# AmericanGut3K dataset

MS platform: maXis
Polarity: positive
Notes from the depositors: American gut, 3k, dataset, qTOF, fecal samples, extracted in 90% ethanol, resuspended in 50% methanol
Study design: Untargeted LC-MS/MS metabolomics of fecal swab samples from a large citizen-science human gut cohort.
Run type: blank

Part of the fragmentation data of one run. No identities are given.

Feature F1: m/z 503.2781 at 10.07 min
**MAJOR (25-100%)** 503.2848
**MODERATE (5-25%)** 104.9951, 139.0728, 271.1223, 287.1479, 355.0055, 357.2319, 456.9771, 457.2770, 486.3419, 500.4763, 501.3651, 501.5195
**MINOR (0-5%)** 124.0840, 165.0900, 176.0287, 191.1063, 270.8351, 427.2693, 500.2155, 500.3514, 501.1759

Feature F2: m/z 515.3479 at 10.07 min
**MAJOR (25-100%)** 515.3535
**MODERATE (5-25%)** 158.9602, 175.0932, 469.2210, 469.3102, 501.5066, 513.3306, 513.4648
**MINOR (0-5%)** 85.0871, 90.9699, 130.1094, 182.9507, 203.9852, 269.0799, 290.8273, 302.2796, 321.1682, 348.1505, 445.2408, 487.3643, 513.1659, 513.4127

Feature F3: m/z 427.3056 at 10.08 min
**MAJOR (25-100%)** 427.3042
**MODERATE (5-25%)** 90.9762, 258.8869, 266.8661
**MINOR (0-5%)** 117.0694, 190.9030, 198.1483, 208.9899, 227.0873, 244.1521, 259.2993, 260.7148, 264.0611, 307.2047, 312.2925, 369.1514, 402.6732, 425.1910, 425.2547, 425.4505

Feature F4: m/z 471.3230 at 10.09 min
**MAJOR (25-100%)** 471.3277
**MODERATE (5-25%)** 87.0431, 109.1029, 171.0196, 427.3189, 461.2707, 468.3329, 468.4152
**MINOR (0-5%)** 157.0252, 164.1190, 262.0674, 353.8042, 423.2664, 427.2688, 427.8094, 455.3605, 468.2348, 469.3122

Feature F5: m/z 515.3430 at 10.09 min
**MAJOR (25-100%)** 87.0476, 158.9638, 188.9046, 210.2212, 258.8898, 270.3155, 289.1745, 304.9970, 344.9118, 370.2336, 412.2765, 471.2906, 495.3398, 501.5161, 502.7792, 503.2295, 512.0945, 512.4175, 512.5030, 513.3413, 513.3972, 513.4676

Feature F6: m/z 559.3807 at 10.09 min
**MAJOR (25-100%)** 559.3838
**MODERATE (5-25%)** 87.0472, 117.0905, 139.0717, 149.1295, 158.9694, 226.1281, 241.1088, 242.2497, 311.2912, 457.2868, 465.7738, 512.3712, 515.3156, 532.4364, 534.5490, 556.3666, 557.3712, 557.4121, 557.4400, 557.5046
**MINOR (0-5%)** 226.9451

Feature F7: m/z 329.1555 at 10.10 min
**MAJOR (25-100%)** 80.9461, 90.9772, 109.0976, 116.9711, 151.1485, 163.1497, 204.1275, 261.0145, 269.2304, 283.1549, 284.1509, 293.2160, 327.1598

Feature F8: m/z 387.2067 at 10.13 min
**MAJOR (25-100%)** 143.1062, 341.1923, 385.2555, 385.2897, 385.3232
**MODERATE (5-25%)** 90.9749, 178.0029, 232.0354, 293.1203, 321.1260, 325.3232, 342.2000, 384.2680

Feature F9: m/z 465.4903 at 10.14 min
**MAJOR (25-100%)** 465.4868
**MODERATE (5-25%)** 89.0576, 90.9773, 113.1321, 123.1163, 212.9805, 226.2478, 239.1415, 272.2865, 294.3149, 302.8276, 363.3791, 376.2004, 377.1917, 401.9658, 405.2085, 422.3561, 423.3637, 437.2163, 437.2505, 446.3726, 462.9926

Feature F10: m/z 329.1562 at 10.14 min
**MAJOR (25-100%)** 329.1576
**MODERATE (5-25%)** 90.9792, 91.9799, 284.9752, 327.1812
**MINOR (0-5%)** 93.0574, 296.0871, 310.3065

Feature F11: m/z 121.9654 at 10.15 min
**MAJOR (25-100%)** 121.9664
**MODERATE (5-25%)** 122.0945
**MINOR (0-5%)** 120.9934, 121.9067

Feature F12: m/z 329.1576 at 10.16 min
**MAJOR (25-100%)** 329.1583
**MODERATE (5-25%)** 98.9857, 124.0885, 158.9653, 193.0572, 232.0314, 241.1040, 252.1960, 255.0918, 262.1268, 268.2561, 283.1292, 285.2078, 287.2502, 312.2843, 327.3353
**MINOR (0-5%)** 261.1351, 283.1564

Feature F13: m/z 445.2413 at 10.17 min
**MAJOR (25-100%)** 445.2412
**MODERATE (5-25%)** 107.9670, 199.0231, 443.2997, 443.3344
**MINOR (0-5%)** 165.0912, 190.9051, 220.0350, 222.9710, 277.0664, 281.2090, 339.8589, 360.9825, 399.2351, 426.9381, 431.2554, 442.3482, 443.0135, 443.4368

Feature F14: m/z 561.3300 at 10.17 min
**MAJOR (25-100%)** 559.3810, 559.5121, 561.3292
**MODERATE (5-25%)** 215.1471, 226.9543, 242.2823, 310.3153, 327.3422, 515.3240, 516.3256, 542.4084, 542.4644
**MINOR (0-5%)** 90.0573, 146.0720, 263.2412, 293.2885, 330.8496, 415.2474, 442.9488, 458.2939, 486.4610, 558.4863

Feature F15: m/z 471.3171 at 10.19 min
**MAJOR (25-100%)** 111.0415, 121.0884, 173.0633, 216.9288, 277.0848, 319.1792, 363.9977, 377.8537, 405.1629, 408.2376, 423.3357, 427.3053, 428.9345, 430.9904, 453.7885, 468.2192, 468.2497, 468.3639, 468.4097, 469.2047, 469.3173, 469.4359

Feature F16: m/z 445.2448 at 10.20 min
**MAJOR (25-100%)** 445.2433
**MODERATE (5-25%)** 165.0465, 169.0096, 259.1109, 304.0969, 317.1584, 335.2181, 399.2318, 400.2455, 443.3012
**MINOR (0-5%)** 89.0614, 90.9723, 279.1687, 309.1029, 318.9962, 443.3986

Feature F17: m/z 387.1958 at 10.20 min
**MAJOR (25-100%)** 341.1916, 385.2595, 387.1967
**MODERATE (5-25%)** 95.0872, 168.0753, 201.0391, 237.1555, 360.1794, 385.1528
**MINOR (0-5%)** 89.0565, 190.9723, 276.2846, 344.1871, 385.3608

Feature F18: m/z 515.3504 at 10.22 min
**MAJOR (25-100%)** 515.3527
**MODERATE (5-25%)** 133.0836, 181.9471, 190.9028, 256.2661, 305.2977, 336.8117, 468.9728, 469.3131, 474.4374, 476.4800, 512.4623, 512.5062, 513.2288, 513.3813, 513.8228
**MINOR (0-5%)** 188.0806, 283.2628, 294.2807, 319.3195, 392.3587, 450.2528

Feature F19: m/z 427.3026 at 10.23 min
**MAJOR (25-100%)** 427.3008
**MODERATE (5-25%)** 90.9751, 358.9597, 425.1456
**MINOR (0-5%)** 84.0175, 165.0928, 191.1062, 258.8730, 354.3385, 356.3357, 425.2585, 425.4736

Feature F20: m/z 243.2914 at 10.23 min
**MAJOR (25-100%)** 85.1015, 243.2881
**MODERATE (5-25%)** 201.9767
**MINOR (0-5%)** 200.2204

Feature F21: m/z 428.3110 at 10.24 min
**MAJOR (25-100%)** 90.9783, 278.9830, 383.2466, 428.3123
**MODERATE (5-25%)** 128.9510, 131.0265, 257.1546, 258.9561, 283.2530, 293.1538, 361.2711

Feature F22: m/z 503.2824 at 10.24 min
**MAJOR (25-100%)** 457.2806, 503.2828
**MODERATE (5-25%)** 101.0689, 114.0795, 117.0924, 158.9675, 170.9546, 178.1587, 303.1174, 328.1811, 337.1659, 352.1973, 378.3617, 401.2443, 404.2859, 434.4407, 458.2879, 459.2998, 501.3465, 501.3871, 501.5210
**MINOR (0-5%)** 284.8095

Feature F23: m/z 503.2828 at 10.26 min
**MAJOR (25-100%)** 503.2828
**MODERATE (5-25%)** 457.2843, 501.3418, 501.4645
**MINOR (0-5%)** 117.0895, 118.0456, 130.1079, 191.1829, 266.0786, 287.1189, 295.1406, 309.0991, 336.9396, 369.2229, 371.2440, 399.2299, 415.2790, 422.0758, 457.3276, 460.9999, 471.3234, 501.1804

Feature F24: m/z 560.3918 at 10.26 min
**MAJOR (25-100%)** 411.2798, 457.2689, 560.3873
**MODERATE (5-25%)** 106.0905, 131.0871, 249.1181, 292.2737, 299.0750, 335.3254, 365.7871, 394.9675, 413.0056, 426.4743, 430.2887, 479.3121, 515.0178, 515.3199, 525.3579, 544.5208, 557.4985, 557.9409, 558.3218

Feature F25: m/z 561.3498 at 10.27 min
**MAJOR (25-100%)** 559.3787, 559.5190
**MODERATE (5-25%)** 101.0967, 145.1027, 175.0894, 234.0066, 309.3277, 311.3091, 320.3384, 324.3187, 327.3388, 395.3325, 466.2180, 469.3113, 515.3266, 558.4264
**MINOR (0-5%)** 109.0656, 352.7969, 443.9501, 491.0337, 503.2847, 515.2645

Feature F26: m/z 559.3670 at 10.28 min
**MAJOR (25-100%)** 87.0438, 99.0806, 106.9626, 134.0213, 151.1110, 189.0327, 203.1319, 225.0317, 300.0670, 357.1924, 374.2048, 392.1794, 407.2035, 423.9850, 435.2762, 507.5803, 515.3193, 556.3750, 556.4139, 556.5117, 556.8795, 557.3545

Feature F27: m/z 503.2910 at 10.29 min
**MAJOR (25-100%)** 503.2845
**MODERATE (5-25%)** 181.0853, 247.9950, 282.1387, 362.9209, 457.2798, 458.2946, 459.1934, 462.9483, 488.4136, 501.2698, 501.3463, 501.3787, 501.5074, 501.5375
**MINOR (0-5%)** 258.2354, 265.7674, 337.0068, 399.2325, 399.4141, 500.2668, 500.5016

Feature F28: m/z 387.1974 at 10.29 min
**MAJOR (25-100%)** 385.2535, 387.1966
**MODERATE (5-25%)** 146.0590, 180.8842, 184.8872, 190.0463, 215.0621, 219.0527, 221.1170, 235.0305, 252.8831, 271.1119, 340.0238, 341.1946, 341.7327, 342.1597, 346.9801, 385.1140, 385.1528, 385.1959, 385.2952, 385.3360

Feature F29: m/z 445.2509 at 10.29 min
**MAJOR (25-100%)** 399.2334, 443.2984, 443.3298
**MODERATE (5-25%)** 216.9243, 246.9696, 264.9293, 273.2303, 342.1926, 399.1945, 417.2413, 442.7183

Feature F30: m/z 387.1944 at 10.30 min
**MAJOR (25-100%)** 341.1948, 387.1964
**MODERATE (5-25%)** 162.9980, 385.2201, 385.2609
**MINOR (0-5%)** 77.0058, 123.1182, 132.9855, 252.8883, 273.0862, 283.1542, 284.1551, 287.1429, 303.1520, 318.9979, 346.9734, 367.1944, 371.2155, 384.2769

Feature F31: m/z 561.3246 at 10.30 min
**MAJOR (25-100%)** 559.3834, 559.5174, 561.3254
**MODERATE (5-25%)** 147.0826, 199.0825, 261.1596, 515.3142, 517.3364, 558.3915, 558.9789, 559.4587
**MINOR (0-5%)** 133.1034, 201.0430, 216.9181, 282.2846, 299.2984, 310.3085, 311.1802, 411.2738, 424.4030, 533.3156, 559.3075

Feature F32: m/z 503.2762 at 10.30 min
**MAJOR (25-100%)** 81.0696, 123.0273, 170.0923, 197.9732, 203.1024, 248.8894, 315.2331, 327.2018, 342.1973, 345.3505, 376.3552, 437.1920, 439.2425, 457.2872, 472.5199, 480.8144, 489.3851, 501.3028, 501.3415, 501.3762, 501.5420
**MODERATE (5-25%)** 399.1949

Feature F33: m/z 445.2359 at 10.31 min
**MAJOR (25-100%)** 443.2983, 445.2393
**MODERATE (5-25%)** 341.1984, 399.2366
**MINOR (0-5%)** 80.9504, 140.9736, 239.1552, 254.2838, 273.1697, 285.1337, 286.2424, 295.1886, 342.1879, 353.2313, 357.1943, 385.0822, 390.7139, 400.2412, 427.1476, 427.2608

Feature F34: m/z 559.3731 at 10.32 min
**MAJOR (25-100%)** 84.0886, 105.0706, 172.1207, 226.9499, 262.1733, 283.2174, 297.2018, 297.2287, 319.0149, 329.1987, 371.1638, 373.1989, 389.2469, 399.2380, 400.3622, 411.2691, 450.8770, 450.9866, 515.3197, 541.2150, 556.3690, 557.8548

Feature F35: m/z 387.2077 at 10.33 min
**MAJOR (25-100%)** 341.1897, 342.1893, 371.2437, 385.2211, 385.2586
**MODERATE (5-25%)** 157.0531, 158.9590, 184.8861, 207.1356, 221.1467, 319.9930, 339.3558, 346.2060, 349.0946, 385.1441

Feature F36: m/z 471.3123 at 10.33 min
**MAJOR (25-100%)** 81.0722, 99.1192, 371.0829, 400.8168, 427.0678, 468.3122, 468.3500, 468.4100, 469.3152

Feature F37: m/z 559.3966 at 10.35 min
**MAJOR (25-100%)** 80.9477, 81.0701, 87.0414, 89.0572, 214.9900, 222.9744, 226.0785, 233.1766, 237.1437, 320.2915, 342.7693, 401.0182, 457.2750, 458.2624, 515.3126, 536.3895, 556.3839, 557.2019, 557.3705, 557.4424, 557.5326, 557.6193

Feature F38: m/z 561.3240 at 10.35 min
**MAJOR (25-100%)** 559.3786, 559.5175, 561.3292
**MODERATE (5-25%)** 310.3119, 559.1237, 559.4589
**MINOR (0-5%)** 174.0773, 207.1118, 226.0741, 273.1660, 277.7210, 339.3205, 376.3459, 383.2593, 415.2251, 417.2300, 515.3105, 519.3541, 548.9088, 559.0146, 559.1698, 559.3129

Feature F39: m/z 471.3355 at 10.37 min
**MAJOR (25-100%)** 471.3289
**MODERATE (5-25%)** 121.1021, 343.0690, 435.2299, 469.2987
**MINOR (0-5%)** 81.0712, 88.0503, 120.0847, 135.1163, 165.1223, 172.1316, 284.0222, 331.1449, 334.9676, 336.8798, 403.2323, 406.3313, 427.3249, 453.3169, 468.9832, 469.4198, 469.4673

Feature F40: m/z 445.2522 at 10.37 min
**MAJOR (25-100%)** 80.9501, 275.2443, 341.1846, 399.2316, 443.2914, 443.3297
**MODERATE (5-25%)** 180.0634, 277.1304, 278.0702, 299.1408, 388.9365, 411.4097

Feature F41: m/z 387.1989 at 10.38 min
**MAJOR (25-100%)** 387.1993
**MODERATE (5-25%)** 283.1495, 302.1336, 341.1999, 371.2365, 385.2528, 385.2998
**MINOR (0-5%)** 177.9919, 342.2087, 357.1935

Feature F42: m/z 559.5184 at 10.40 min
**MAJOR (25-100%)** 559.5217
**MINOR (0-5%)** 87.0455, 88.0500, 145.0987, 203.1241, 261.1742, 275.1664, 296.1427, 374.1599, 446.8093, 470.3243, 473.2705, 487.3185, 508.3937, 510.9398, 515.3264, 527.3582, 539.7933, 540.5184, 556.3893, 557.3461, 557.3949

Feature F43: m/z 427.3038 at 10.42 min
**MAJOR (25-100%)** 427.3033
**MODERATE (5-25%)** 105.9888, 177.1128, 203.1223, 380.1859, 393.7399
**MINOR (0-5%)** 175.0289, 190.9011, 257.0907, 273.1156, 283.1153, 293.1345, 304.0248, 327.2661, 357.0568, 374.0761, 377.4262, 409.2880, 423.6803, 424.9962

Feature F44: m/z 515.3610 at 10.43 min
**MAJOR (25-100%)** 165.9159, 221.0674, 226.1600, 262.0331, 292.2597, 345.2364, 359.2251, 397.7993, 399.0769, 469.3162, 471.2873, 486.0205, 499.3803, 500.4873, 512.3892, 512.4739, 513.2855, 513.4243
